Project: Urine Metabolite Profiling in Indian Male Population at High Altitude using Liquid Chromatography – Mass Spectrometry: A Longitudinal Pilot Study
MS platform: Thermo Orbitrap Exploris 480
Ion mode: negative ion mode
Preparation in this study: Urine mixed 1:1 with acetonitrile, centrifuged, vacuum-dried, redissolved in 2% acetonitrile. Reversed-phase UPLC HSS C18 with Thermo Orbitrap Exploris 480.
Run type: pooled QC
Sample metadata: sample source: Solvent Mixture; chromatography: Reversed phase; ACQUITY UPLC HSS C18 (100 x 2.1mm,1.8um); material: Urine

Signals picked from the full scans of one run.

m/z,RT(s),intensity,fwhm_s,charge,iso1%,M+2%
289.0376,300,7.3e6,6,-,-,-
424.1860,300,7.2e6,4,-,-,-
478.1368,300,6.2e6,4,-,-,-
241.1184,300,5.4e6,5,-,-,-
145.0484,300,5.2e6,5,-,-,-
197.0084,300,5.0e6,7,-,-,-
395.1541,300,4.7e6,3,-,-,-
317.1230,300,3.2e6,5,-,-,-
407.2170,300,2.4e6,5,-,-,-
401.1800,300,2.3e6,4,-,-,-
245.0115,301,1.2e7,4,-,-,-
230.1024,301,1.1e7,5,-,-,-
315.0709,301,8.6e6,4,-,-,-
313.0552,301,8.3e6,5,-,-,-
270.0067,301,7.5e6,5,-,-,-
417.1385,301,7.1e6,5,-,-,-
265.9787,301,6.8e6,5,-,-,-
340.0659,301,5.2e6,5,-,-,-
316.1389,301,5.1e6,3,-,-,-
123.0448,301,4.3e6,9,-,-,-
240.9802,301,4.2e6,3,-,-,-
194.0451,301,3.6e6,9,-,-,-
229.1184,301,2.5e6,4,-,-,-
150.0555,301,2.2e6,3,-,-,-
350.1265,301,2.1e6,6,-,-,-
377.1436,302,1.0e7,19,1,28,-
382.0763,302,7.7e6,3,-,-,-
595.0852,302,5.8e6,4,-,-,-
216.9803,302,4.9e6,4,-,-,-
232.9751,302,4.2e6,7,-,-,-
209.0117,302,3.4e6,7,-,-,-
160.0398,302,3.4e6,8,-,-,-
348.1107,302,2.9e6,10,-,-,-
333.1543,302,2.9e6,4,-,-,-
287.1488,302,2.3e6,22,-,-,-
331.1387,302,2.0e6,4,-,-,-
560.1057,303,1.6e7,4,1,24,-
291.0533,303,1.1e7,6,-,-,-
226.3878,303,8.9e6,6,-,-,-
258.0067,303,7.0e6,4,-,-,-
413.0408,303,6.4e6,6,-,-,-
385.1124,303,5.7e6,6,-,-,-
283.9859,303,4.4e6,6,-,-,-
214.0266,303,4.0e6,7,-,-,-
524.0781,303,3.7e6,6,-,-,-
197.0812,303,2.6e6,13,-,-,-
647.1374,304,8.9e6,4,-,-,-
251.0121,304,8.5e6,6,-,-,-
212.9983,304,8.4e6,8,-,-,-
293.1132,304,7.4e6,4,-,-,-
373.0760,304,7.3e6,4,-,-,-
274.9856,304,6.0e6,6,-,-,-
590.1527,304,4.7e6,9,-,-,-
326.0327,304,3.1e6,7,-,-,-
262.0057,304,3.0e6,6,-,-,-
441.0593,304,2.4e6,5,-,-,-
592.1684,304,2.3e6,11,-,-,-
148.0399,304,2.3e6,8,-,-,-
347.0874,304,1.9e6,9,-,-,-
248.0951,305,1.0e7,5,-,-,-
446.9919,305,9.1e6,11,-,-,-
616.2044,305,7.3e6,3,-,-,-
189.0761,305,6.6e6,6,-,-,-
403.1955,305,5.6e6,7,-,-,-
426.0137,305,5.3e6,11,-,-,-
538.0687,305,4.6e6,10,-,-,-
292.0849,305,3.3e6,8,-,-,-
242.0120,305,2.2e6,6,-,-,-
670.1721,306,1.4e7,5,1,28,-
243.9911,306,1.1e7,9,-,-,-
188.0917,306,8.9e6,4,-,-,-
457.1631,306,4.5e6,4,-,-,-
658.1787,306,4.1e6,11,-,-,-
227.9963,306,3.2e6,10,-,-,-
543.0362,306,2.8e6,4,-,-,-
558.1263,306,2.3e6,9,-,-,-
572.1419,306,2.2e6,11,-,-,-
521.0850,307,9.9e6,5,-,-,-
181.0498,307,6.3e6,7,-,-,-
442.0365,307,3.9e6,9,-,-,-
239.1027,307,3.6e6,3,-,-,-
211.0605,307,2.8e6,4,-,-,-
638.0188,307,2.2e6,8,-,-,-
341.0863,308,1.7e7,4,1,15,-
399.0915,308,1.2e7,5,-,-,-
291.9580,308,1.1e7,9,-,-,-
554.0952,308,9.8e6,6,1,36,-
612.1004,308,9.7e6,4,-,-,-
470.0678,308,7.6e6,10,-,-,-
334.1317,308,7.4e6,6,-,-,-
672.0721,308,6.8e6,9,-,-,-
172.0973,308,4.5e6,5,-,-,-
229.0166,308,3.5e6,7,-,-,-
574.1576,308,3.3e6,13,-,-,-
367.0654,308,2.6e6,5,-,-,-
267.0975,308,2.4e6,3,-,-,-
391.1594,308,2.0e6,7,-,-,-
345.1540,309,1.5e7,4,1,17,-
303.1087,309,1.3e7,5,-,-,-
407.1475,309,1.1e7,3,-,-,-
620.1566,309,1.1e7,3,-,-,-
568.1107,309,1.1e7,10,-,-,-
256.9751,309,8.1e6,5,-,-,-
197.9859,309,7.9e6,6,-,-,-
286.0743,309,6.8e6,4,-,-,-
558.1628,309,6.5e6,4,1,25,-
655.0455,309,6.1e6,8,1,34,-
652.1434,309,5.9e6,5,-,-,-
543.1200,309,5.9e6,4,1,24,-
616.1682,309,5.3e6,11,1,31,-
333.1542,309,4.5e6,4,-,-,-
660.1946,309,4.2e6,9,1,44,-
628.1317,309,4.2e6,8,-,-,-
129.0554,309,3.8e6,14,-,-,-
756.1288,309,3.7e6,3,-,-,-
618.1845,309,3.2e6,6,-,-,-
632.1631,309,3.0e6,6,-,-,-
576.1734,309,2.8e6,5,-,-,-
570.1262,309,2.8e6,6,-,-,-
527.0589,309,2.5e6,4,-,-,-
700.1034,309,2.3e6,7,-,-,-
356.0972,310,1.2e7,5,-,-,-
179.0343,310,1.1e7,5,-,-,-
658.2151,310,9.2e6,5,1,34,-
614.1524,310,8.2e6,9,-,-,-
246.9907,310,5.8e6,8,-,-,-
169.0500,310,4.1e6,4,-,-,-
534.1265,310,3.5e6,5,-,-,-
187.0968,310,3.2e6,7,-,-,-
574.1214,310,2.9e6,5,-,-,-
319.0482,310,2.8e6,6,-,-,-
604.1680,310,2.6e6,5,-,-,-
228.0868,310,2.5e6,7,-,-,-
439.1340,310,2.4e6,6,-,-,-
427.0058,310,2.1e6,7,-,-,-
276.0899,310,1.9e6,6,-,-,-
197.8070,311,1.3e7,4,-,-,-
445.2060,311,1.0e7,5,1,21,-
195.8101,311,8.7e6,5,-,-,-
289.0011,311,5.8e6,6,-,-,-
199.8042,311,5.4e6,5,-,-,-
515.0413,311,5.4e6,4,-,-,-
340.0659,311,4.3e6,4,-,-,-
361.1125,311,4.1e6,5,-,-,-
201.0761,311,3.7e6,8,-,-,-
391.1228,311,3.3e6,10,-,-,-
560.1422,311,2.4e6,8,-,-,-
604.1319,311,2.4e6,6,-,-,-
358.1606,311,2.3e6,4,-,-,-
175.0969,311,2.2e6,9,-,-,-
321.1178,311,1.1e7,7,1,15,-
222.0763,311,6.3e6,4,-,-,-
227.0011,311,4.9e6,5,-,-,-
379.1593,311,3.0e6,4,-,-,-
259.1176,313,9.7e6,5,-,-,-
569.1422,313,7.2e6,4,-,-,-
584.1058,313,5.2e6,6,-,-,-
498.0931,313,5.1e6,9,-,-,-
242.0118,313,3.9e6,8,-,-,-
167.0377,313,2.5e6,8,-,-,-
263.0921,314,1.4e7,6,1,17,-
369.0268,314,1.1e7,6,-,-,-
231.0322,314,7.0e6,5,-,-,-
445.1697,314,5.9e6,21,-,-,-
564.1270,314,5.9e6,4,-,-,-
625.2586,314,5.7e6,6,1,42,-
467.1112,314,3.9e6,4,-,-,-
633.1369,314,3.8e6,7,-,-,-
609.2638,314,3.7e6,10,-,-,-
115.0761,314,3.6e6,10,-,-,-
639.2381,314,3.4e6,6,-,-,-
223.0602,315,1.7e7,6,-,-,-
605.1966,315,8.2e6,5,1,35,-
127.0509,315,7.9e6,7,-,-,-
327.0707,315,3.9e6,4,-,-,-
258.0973,315,3.0e6,7,-,-,-
526.1114,315,2.7e6,4,-,-,-
361.0696,315,2.7e6,5,-,-,-
603.1809,315,2.2e6,5,-,-,-
304.0154,315,2.0e6,5,-,-,-
264.1001,316,1.4e7,6,-,-,-
245.0921,316,1.3e7,6,1,26,-
549.1942,316,1.1e7,7,1,23,-
313.1028,316,1.1e7,5,-,-,-
567.1266,316,9.7e6,6,-,-,-
226.3893,316,8.8e6,6,-,-,-
623.2429,316,6.4e6,6,1,43,-
245.0114,316,5.5e6,7,-,-,-
279.0975,316,5.4e6,6,-,-,-
135.0447,316,3.3e6,5,-,-,-
509.1211,316,3.1e6,5,-,-,-
117.0190,316,2.3e6,22,-,-,-
109.0405,316,2.0e6,5,-,-,-
165.0186,317,1.4e7,6,-,-,-
621.2274,317,7.8e6,4,-,-,-
577.2128,317,6.9e6,4,-,-,-
121.0292,317,5.9e6,7,-,-,-
230.1024,317,4.3e6,6,-,-,-
299.0791,317,4.2e6,6,-,-,-
681.2848,317,3.0e6,6,-,-,-
306.1005,317,2.7e6,9,-,-,-
219.1130,317,2.1e6,5,-,-,-
332.0796,318,8.7e6,4,-,-,-
665.2536,318,6.7e6,5,1,48,-
307.1207,318,6.2e6,5,-,-,-
317.0323,318,6.0e6,4,-,-,-
571.2307,318,5.4e6,4,-,-,-
621.1914,318,5.0e6,3,-,-,-
272.0221,318,1.9e6,6,-,-,-
259.0271,319,1.3e7,6,-,-,-
616.1074,319,9.7e6,3,-,-,-
609.2276,319,8.2e6,5,-,-,-
347.0968,319,6.8e6,5,-,-,-
339.0277,319,6.4e6,4,-,-,-
233.1020,319,5.8e6,5,-,-,-
447.1853,319,5.0e6,49,-,-,-
357.0811,319,5.0e6,7,-,-,-
614.1523,319,4.8e6,7,-,-,-
291.0168,319,4.6e6,6,-,-,-
585.2274,319,3.9e6,5,-,-,-
300.0534,319,3.3e6,4,-,-,-
181.0708,319,2.1e6,20,-,-,-
257.1020,320,1.5e7,5,-,-,-
345.1175,320,1.4e7,5,1,22,-
230.9959,320,1.1e7,6,1,9,-
425.1408,320,9.2e6,3,-,-,-
220.0606,320,5.3e6,4,-,-,-
275.1061,320,4.8e6,4,-,-,-
638.1496,320,4.4e6,3,-,-,-
279.0532,320,4.4e6,5,-,-,-
343.0656,320,4.3e6,6,-,-,-
389.1072,320,3.8e6,6,-,-,-
558.1266,320,3.1e6,5,-,-,-
151.0395,320,2.4e6,8,-,-,-
446.9917,320,1.9e6,6,-,-,-
363.1645,321,1.7e7,8,1,15,-
539.1318,321,1.1e7,5,1,31,-
336.0712,321,9.5e6,4,-,-,-
405.1748,321,8.2e6,14,1,18,-
315.0709,321,5.9e6,5,-,-,-
576.1732,321,5.7e6,4,-,-,-
549.0799,321,3.8e6,4,-,-,-
451.0992,321,3.8e6,6,-,-,-
679.1280,321,3.5e6,4,-,-,-
590.1524,321,3.0e6,5,-,-,-
439.1356,321,2.9e6,5,-,-,-
163.0394,321,2.6e6,6,-,-,-
596.1061,321,2.5e6,4,-,-,-
401.1073,321,2.5e6,4,-,-,-
179.0536,322,1.7e7,38,1,6,-
399.1279,322,1.5e7,5,1,22,-
119.0347,322,8.9e6,29,-,-,-
179.0342,322,8.6e6,6,-,-,-
403.1955,322,5.8e6,5,1,25,-
225.0760,322,3.2e6,4,-,-,-
488.0307,322,2.9e6,4,-,-,-
612.1366,322,2.8e6,7,-,-,-
242.1024,322,2.6e6,7,-,-,-
399.1868,322,2.5e6,7,-,-,-
143.0709,322,2.4e6,7,-,-,-
319.1385,322,2.4e6,7,-,-,-
271.0271,322,2.2e6,9,-,-,-
255.0864,322,2.0e6,5,-,-,-
180.0658,323,1.4e7,3,-,-,-
345.1539,323,7.9e6,10,1,24,-
568.1108,323,4.4e6,4,-,-,-
322.0954,323,3.6e6,5,-,-,-
130.0870,323,3.4e6,5,-,-,-
249.0063,323,3.4e6,6,-,-,-
319.0116,323,2.5e6,6,-,-,-
125.0605,323,2.4e6,5,-,-,-
173.0924,323,2.1e6,5,-,-,-
597.2279,324,8.9e6,5,1,29,-
301.1281,324,8.4e6,11,1,14,-
339.0706,324,4.8e6,7,1,23,-
587.2799,324,3.6e6,4,-,-,-
616.1684,324,2.3e6,9,-,-,-
185.0812,324,2.0e6,12,-,-,-
454.1271,325,1.7e7,5,1,19,-
303.1437,325,1.4e7,7,1,16,-
197.8071,325,1.4e7,11,-,-,-
505.2279,325,1.0e7,4,1,23,-
242.1160,325,4.8e6,5,-,-,-
127.0510,325,4.1e6,5,-,-,-
223.1078,325,3.8e6,5,-,-,-
455.1539,325,3.5e6,5,-,-,-
643.3059,325,3.3e6,4,-,-,-
112.0514,325,2.9e6,65,-,-,-
256.9751,325,2.7e6,6,-,-,-
401.1544,325,2.6e6,4,-,-,-
403.9562,325,2.5e6,5,-,-,-
202.0713,325,2.2e6,8,-,-,-
401.9593,325,2.1e6,5,-,-,-
601.2594,325,2.1e6,4,-,-,-
280.0307,325,1.9e6,4,-,-,-
128.0349,326,1.2e7,22,1,7,-
239.9963,326,9.0e6,5,1,8,-
377.0895,326,6.0e6,6,1,17,-
343.1020,326,4.9e6,4,-,-,-
342.1001,326,4.3e6,5,-,-,-
231.0864,326,3.6e6,6,-,-,-
415.1592,326,3.3e6,5,-,-,-
234.0795,326,2.9e6,4,-,-,-
292.0849,326,2.8e6,6,-,-,-
643.2696,326,2.5e6,4,-,-,-
503.2127,326,2.3e6,5,-,-,-
290.1056,326,1.9e6,5,-,-,-
599.2437,327,1.3e7,4,1,30,-
277.0011,327,1.2e7,5,-,-,-
231.0324,327,5.8e6,5,-,-,-
353.0862,327,5.3e6,5,-,-,-
393.1386,327,2.9e6,7,-,-,-
209.0446,327,2.5e6,5,-,-,-
133.0502,327,2.5e6,51,-,-,-
278.9992,327,2.3e6,5,-,-,-
240.0868,327,2.2e6,4,-,-,-
162.8384,327,1.9e6,11,-,-,-
375.1284,328,1.1e7,6,-,-,-
409.1520,328,9.5e6,4,-,-,-
246.9907,328,9.3e6,6,-,-,-
153.0188,328,9.3e6,6,-,-,-
162.0224,328,8.1e6,6,-,-,-
191.0342,328,6.1e6,4,-,-,-
247.0270,328,5.6e6,6,-,-,-
341.1227,328,3.7e6,6,-,-,-
210.0763,328,3.4e6,4,-,-,-
170.0816,328,3.3e6,6,-,-,-
301.0851,328,3.1e6,4,-,-,-
367.1017,328,1.9e6,10,-,-,-
218.9959,329,1.4e7,6,-,-,-
175.0241,329,1.2e7,13,-,-,-
335.1335,329,6.1e6,7,1,13,-
421.1629,329,5.8e6,4,-,-,-
173.0812,329,5.5e6,5,-,-,-
229.0166,329,3.9e6,4,-,-,-
329.0865,329,3.7e6,5,-,-,-
344.1813,329,2.8e6,11,-,-,-
158.0816,329,2.7e6,30,-,-,-
675.1570,329,2.6e6,5,-,-,-
252.9836,329,2.3e6,5,-,-,-
287.1237,330,1.7e7,5,1,8,-
269.1132,330,1.2e7,5,-,-,-
302.1233,330,6.2e6,5,-,-,-
161.0238,330,5.6e6,4,-,-,-
561.1373,330,5.4e6,4,-,-,-
165.0550,330,4.2e6,6,-,-,-
282.0793,330,4.1e6,5,-,-,-
533.1426,330,4.1e6,4,-,-,-
178.0265,330,3.6e6,5,-,-,-
500.1323,330,2.8e6,5,-,-,-
134.0369,330,2.3e6,4,-,-,-
629.1156,330,2.0e6,5,-,-,-
647.1624,330,1.9e6,6,-,-,-
383.0967,331,1.0e7,5,1,17,-
126.0305,331,8.0e6,24,-,-,-
222.0399,331,6.3e6,5,-,-,-
269.0656,331,6.2e6,5,-,-,-
457.1127,331,5.6e6,4,-,-,-
171.0653,331,5.1e6,5,-,-,-
619.2120,331,4.5e6,5,1,47,-
382.0762,331,4.2e6,4,-,-,-
304.0848,331,4.2e6,6,-,-,-
183.0291,331,3.7e6,5,-,-,-
274.0060,331,2.7e6,6,-,-,-
366.1212,331,2.5e6,4,-,-,-
509.0372,331,2.2e6,5,-,-,-
471.1489,331,2.1e6,5,-,-,-
244.1544,331,1.9e6,4,-,-,-
673.1783,332,9.2e6,6,1,31,-
113.0241,332,9.1e6,7,-,-,-
399.1281,332,8.8e6,5,-,-,-
727.2069,332,8.7e6,4,-,-,-
755.2736,332,7.1e6,4,-,-,-
725.1907,332,6.8e6,4,-,-,-
294.1005,332,6.8e6,5,-,-,-
655.1856,332,6.7e6,4,-,-,-
645.1833,332,5.7e6,6,1,34,-
113.0605,332,5.3e6,6,-,-,-
568.1107,332,5.0e6,5,-,-,-
391.0784,332,4.8e6,4,-,-,-
359.0969,332,4.7e6,5,-,-,-
220.0606,332,4.4e6,5,-,-,-
399.0916,332,3.3e6,6,-,-,-
262.0743,332,3.0e6,9,-,-,-
194.0451,333,8.3e6,5,-,-,-
248.0951,333,7.4e6,6,-,-,-
612.1730,333,7.1e6,5,1,30,-
379.1593,333,6.8e6,11,1,18,-
230.9959,333,6.3e6,7,-,-,-
715.2428,333,5.7e6,5,1,35,-
435.1397,333,5.6e6,5,-,-,-
633.1832,333,5.3e6,4,1,33,-
249.0064,333,4.3e6,12,-,-,-
559.1105,333,4.1e6,5,1,28,-
327.0709,333,3.8e6,5,-,-,-
244.0275,333,3.8e6,4,-,-,-
223.0602,333,3.1e6,8,-,-,-
285.1696,333,2.9e6,4,-,-,-
285.1443,333,2.7e6,4,-,-,-
333.0636,333,2.7e6,5,-,-,-
